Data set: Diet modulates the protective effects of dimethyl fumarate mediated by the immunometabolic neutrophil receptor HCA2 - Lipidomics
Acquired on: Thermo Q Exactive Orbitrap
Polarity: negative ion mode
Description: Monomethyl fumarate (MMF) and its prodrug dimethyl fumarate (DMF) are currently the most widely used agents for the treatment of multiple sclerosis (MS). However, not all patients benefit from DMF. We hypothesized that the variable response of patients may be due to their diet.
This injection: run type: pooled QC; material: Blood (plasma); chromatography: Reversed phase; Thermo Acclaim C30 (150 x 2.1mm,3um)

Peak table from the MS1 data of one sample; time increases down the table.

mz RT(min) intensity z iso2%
1449.851 13.47 9.5e4 1 40
906.587 13.47 8.6e4 1 -
1524.879 13.47 6.3e4 1 -
1100.840 13.47 5.9e4 - -
910.619 13.47 5.1e4 - -
936.638 13.47 4.3e4 1 -
869.651 13.51 4.1e5 1 12
920.649 13.51 3.5e5 1 18
1494.910 13.51 3.3e5 1 46
812.585 13.51 9.7e4 1 -
988.636 13.51 8.7e4 1 -
1562.896 13.51 4.9e4 1 -
786.570 13.54 2.9e5 1 -
529.465 13.54 1.4e5 1 -
916.650 13.54 1.1e5 1 -
894.665 13.54 1.0e5 1 -
612.560 13.54 8.0e4 1 -
966.698 13.54 5.3e4 1 -
854.557 13.54 5.3e4 - -
670.904 13.54 5.1e4 - -
566.554 13.54 4.8e4 - -
525.433 13.54 3.8e4 - -
1402.527 13.59 1.0e5 1 34
1188.530 13.59 6.8e4 - -
1212.583 13.59 5.5e4 - -
1392.491 13.59 3.6e4 - -
1198.565 13.62 2.8e5 1 22
764.563 13.62 1.9e5 1 -
1266.551 13.62 1.8e5 1 25
469.783 13.62 1.8e5 - -
483.799 13.62 1.7e5 - -
1034.741 13.62 1.4e5 1 -
1334.538 13.62 1.3e5 1 33
571.852 13.62 6.2e4 - -
497.814 13.62 5.9e4 - -
988.734 13.62 5.7e4 - -
465.788 13.62 5.6e4 - -
1066.565 13.62 5.1e4 - -
479.804 13.62 5.1e4 - -
1280.569 13.62 4.8e4 - -
